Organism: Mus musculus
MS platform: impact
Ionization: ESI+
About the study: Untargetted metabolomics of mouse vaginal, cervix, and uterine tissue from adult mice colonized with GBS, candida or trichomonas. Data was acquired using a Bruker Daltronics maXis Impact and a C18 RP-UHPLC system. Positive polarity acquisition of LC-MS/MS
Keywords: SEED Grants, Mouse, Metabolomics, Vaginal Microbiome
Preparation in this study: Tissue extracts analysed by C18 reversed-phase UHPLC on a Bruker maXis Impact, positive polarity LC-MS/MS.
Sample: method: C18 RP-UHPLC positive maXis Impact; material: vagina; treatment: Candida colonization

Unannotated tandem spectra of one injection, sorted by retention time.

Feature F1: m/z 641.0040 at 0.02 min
strong (>30%): 602.023
medium (5-30%): 582.010 603.028 640.996

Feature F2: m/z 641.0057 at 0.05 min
strong (>30%): 602.022
medium (5-30%): 518.010 520.003 540.010 582.021 603.021 622.019

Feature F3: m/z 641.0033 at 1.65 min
strong (>30%): 602.022
medium (5-30%): 562.013 582.023 603.022 640.999

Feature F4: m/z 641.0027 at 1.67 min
strong (>30%): 602.023
medium (5-30%): 393.968 455.992 518.010 542.000 582.019 603.025 637.982

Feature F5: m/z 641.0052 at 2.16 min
strong (>30%): 602.021
medium (5-30%): 319.000 455.984 517.998 540.010 582.020 603.029 622.019 641.004

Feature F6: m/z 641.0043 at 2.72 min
strong (>30%): 602.024
medium (5-30%): 538.010 582.015 603.025 640.998
weak (<5%): 518.000 637.975

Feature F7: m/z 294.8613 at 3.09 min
strong (>30%): 102.092 123.117 145.049 159.065 202.107 216.121
medium (5-30%): 81.072 84.083 95.087 99.044 115.040 124.119 128.106 143.095 203.112 217.125 228.121 245.148
weak (<5%): 162.080

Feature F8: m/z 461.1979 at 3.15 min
strong (>30%): 461.201
medium (5-30%): 102.095 459.183

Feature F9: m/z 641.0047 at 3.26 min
strong (>30%): 602.023
medium (5-30%): 86.099 540.001 562.006 582.026 603.022 604.029 622.025 637.983

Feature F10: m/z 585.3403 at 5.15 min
strong (>30%): 216.123 371.218 585.339
medium (5-30%): 123.118 159.065 202.107 217.127 242.136 298.197 324.216 372.220 397.233 558.016

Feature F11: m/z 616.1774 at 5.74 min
strong (>30%): 616.177
medium (5-30%): 557.164 558.167 614.182
weak (<5%): 555.168 559.169

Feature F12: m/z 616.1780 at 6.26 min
strong (>30%): 557.164 616.179
medium (5-30%): 477.990 540.002 558.011 558.165 614.178
weak (<5%): 393.965 413.973 455.986 457.984 475.990 477.945 555.165 557.097 559.170 572.152

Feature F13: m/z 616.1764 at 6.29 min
strong (>30%): 616.177
medium (5-30%): 475.995 540.006 557.162 558.166 614.180
weak (<5%): 266.935 287.952 289.944 331.953 393.982 413.971 415.978 477.994 543.151 555.169 558.013

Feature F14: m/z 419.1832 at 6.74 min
strong (>30%): 419.184
medium (5-30%): 146.981 321.142 341.178 359.187
weak (<5%): 221.056 357.154

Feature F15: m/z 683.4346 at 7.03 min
strong (>30%): 683.435
medium (5-30%): 487.279 546.356
weak (<5%): 104.107 146.979 184.073 341.306 487.232 488.283 547.350 548.347

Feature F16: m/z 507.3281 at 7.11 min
strong (>30%): 507.330
weak (<5%): 309.279 341.299 367.323 461.267 462.267

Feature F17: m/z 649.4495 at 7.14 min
strong (>30%): 184.073 649.450
medium (5-30%): 647.196
weak (<5%): 646.375 647.432

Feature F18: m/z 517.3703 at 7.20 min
strong (>30%): 517.372

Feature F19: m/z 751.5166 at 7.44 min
strong (>30%): 751.518
medium (5-30%): 184.074
weak (<5%): 146.982 185.075 361.280 577.525 748.448

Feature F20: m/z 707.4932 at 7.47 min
strong (>30%): 707.492
medium (5-30%): 184.073

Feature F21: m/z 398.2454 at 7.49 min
strong (>30%): 398.245
medium (5-30%): 184.073
weak (<5%): 301.208 337.209

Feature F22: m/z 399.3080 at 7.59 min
strong (>30%): 399.308
weak (<5%): 115.962 124.999 175.014 231.076

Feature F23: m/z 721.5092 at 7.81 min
strong (>30%): 184.072 721.508
medium (5-30%): 185.075

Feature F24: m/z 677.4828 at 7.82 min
strong (>30%): 677.482
medium (5-30%): 184.073
weak (<5%): 185.078 373.212

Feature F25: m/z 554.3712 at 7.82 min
strong (>30%): 554.372
medium (5-30%): 104.108 184.074 340.314 425.313
weak (<5%): 299.193 373.210 411.346 552.399

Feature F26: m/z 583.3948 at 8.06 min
strong (>30%): 583.393
weak (<5%): 133.087 519.264 558.023

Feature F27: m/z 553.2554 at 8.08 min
strong (>30%): 553.257
medium (5-30%): 419.181
weak (<5%): 90.978 337.203 339.221 349.221 420.191 506.324 506.358

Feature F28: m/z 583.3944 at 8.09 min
strong (>30%): 583.394
medium (5-30%): 558.016
weak (<5%): 519.259

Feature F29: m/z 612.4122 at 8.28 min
strong (>30%): 612.414
weak (<5%): 611.371

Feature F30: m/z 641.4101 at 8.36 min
strong (>30%): 641.409
medium (5-30%): 639.392
weak (<5%): 283.264 301.212 638.393

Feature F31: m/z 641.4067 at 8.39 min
strong (>30%): 641.409
medium (5-30%): 639.393
weak (<5%): 184.073 283.256 311.293 638.402

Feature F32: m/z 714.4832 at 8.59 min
strong (>30%): 184.072 714.479
medium (5-30%): 226.951 656.472

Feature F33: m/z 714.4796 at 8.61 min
strong (>30%): 184.073 714.485
weak (<5%): 711.155

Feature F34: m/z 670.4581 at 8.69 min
strong (>30%): 670.455
weak (<5%): 184.069 226.952 283.262 311.292 622.021 641.422 667.419

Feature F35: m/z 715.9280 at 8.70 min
strong (>30%): 184.072
medium (5-30%): 144.065 186.077 204.086 264.268 520.509
weak (<5%): 126.056 138.055 185.076 205.089 502.498

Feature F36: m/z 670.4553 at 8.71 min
strong (>30%): 670.457
weak (<5%): 175.132 184.074 226.954 311.303 447.286 622.024 667.411 668.605

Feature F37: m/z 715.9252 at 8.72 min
strong (>30%): 184.073
medium (5-30%): 126.054 204.088 264.267
weak (<5%): 138.055 186.079 520.505

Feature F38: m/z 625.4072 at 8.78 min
strong (>30%): 622.028
medium (5-30%): 540.005 623.030
weak (<5%): 477.987 558.014

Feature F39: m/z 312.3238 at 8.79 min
strong (>30%): 312.325
medium (5-30%): 88.077

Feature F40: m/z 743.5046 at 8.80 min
strong (>30%): 184.072
medium (5-30%): 185.075 603.531 743.503
weak (<5%): 605.556

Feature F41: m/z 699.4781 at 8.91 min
strong (>30%): 699.476
medium (5-30%): 311.293 339.287
weak (<5%): 158.961 184.070 226.947 312.302 340.288 505.334 664.430 674.426 680.456

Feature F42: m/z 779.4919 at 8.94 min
strong (>30%): 146.980 184.072 779.491
medium (5-30%): 575.502 577.518 597.482 598.489 599.497 600.506 721.469 723.493 724.501
weak (<5%): 86.099 185.068 265.257 465.243 578.528 601.512 617.509 722.480 725.500 776.463

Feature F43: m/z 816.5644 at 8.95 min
strong (>30%): 184.072
medium (5-30%): 185.074 757.514 816.555
weak (<5%): 146.981

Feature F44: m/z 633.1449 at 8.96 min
strong (>30%): 630.076 630.415 633.147
medium (5-30%): 158.962 184.074 223.062 225.054 226.950 285.007 286.009 299.063 300.061 301.056 329.243 355.065 356.064 357.064 358.072 359.023 372.098 630.749 631.078

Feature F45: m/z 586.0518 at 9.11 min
strong (>30%): 586.049
medium (5-30%): 90.978 184.887 226.949 242.848

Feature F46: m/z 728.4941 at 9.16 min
strong (>30%): 728.494
medium (5-30%): 184.071 337.271 339.288
weak (<5%): 83.088 135.116 226.949 252.874 307.294 320.861 338.274 340.287 388.850 390.276 392.288 456.834 587.536 588.544 683.492 725.455 725.521 726.523

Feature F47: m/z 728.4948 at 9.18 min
strong (>30%): 728.495
medium (5-30%): 184.071 337.270 339.285 340.292
weak (<5%): 157.100 164.009 226.950 307.298 320.857 338.270 388.848 389.245 390.273 391.281 392.292 587.537 589.543 591.543 627.530 682.479 725.511

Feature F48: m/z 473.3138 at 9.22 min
strong (>30%): 305.128 361.190
medium (5-30%): 184.888 249.065 306.130 362.195 417.250 418.250
weak (<5%): 250.067

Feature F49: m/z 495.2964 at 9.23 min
strong (>30%): 495.296
medium (5-30%): 158.963
weak (<5%): 90.977 184.072 184.887 226.950 492.544

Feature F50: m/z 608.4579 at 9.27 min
strong (>30%): 184.071 608.460
medium (5-30%): 104.108 605.399 605.733 606.068 606.395
weak (<5%): 185.072 200.949 425.400

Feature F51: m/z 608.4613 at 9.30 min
strong (>30%): 184.071 605.400 605.731 608.459
medium (5-30%): 104.108 185.075 590.444 606.068 606.400
weak (<5%): 124.996 606.733

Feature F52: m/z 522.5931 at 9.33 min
strong (>30%): 522.593
medium (5-30%): 184.887 252.873 520.574
weak (<5%): 270.314

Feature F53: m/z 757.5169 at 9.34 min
strong (>30%): 184.071 757.513
medium (5-30%): 146.980 185.074 697.473

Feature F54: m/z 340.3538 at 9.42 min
strong (>30%): 340.353
medium (5-30%): 88.077 338.335
weak (<5%): 184.887

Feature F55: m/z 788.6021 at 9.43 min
strong (>30%): 184.071
medium (5-30%): 185.074 603.531 604.537 605.544 606.549 788.608

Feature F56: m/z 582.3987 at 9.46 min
strong (>30%): 582.398
medium (5-30%): 158.962 184.886 226.948 242.841 252.873

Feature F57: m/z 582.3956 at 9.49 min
strong (>30%): 582.397
medium (5-30%): 158.964
weak (<5%): 184.887 252.872

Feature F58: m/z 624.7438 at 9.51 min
strong (>30%): 622.022
medium (5-30%): 539.999 623.025
weak (<5%): 477.985

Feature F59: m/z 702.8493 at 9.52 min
strong (>30%): 184.071
medium (5-30%): 158.963 223.060 226.947 285.002 299.058 339.285 355.066 362.924 563.539
weak (<5%): 185.072

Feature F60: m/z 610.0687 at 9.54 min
strong (>30%): 184.070 610.067
medium (5-30%): 104.106 200.949 282.273 283.275 310.306 565.560 608.462
weak (<5%): 226.949 591.876
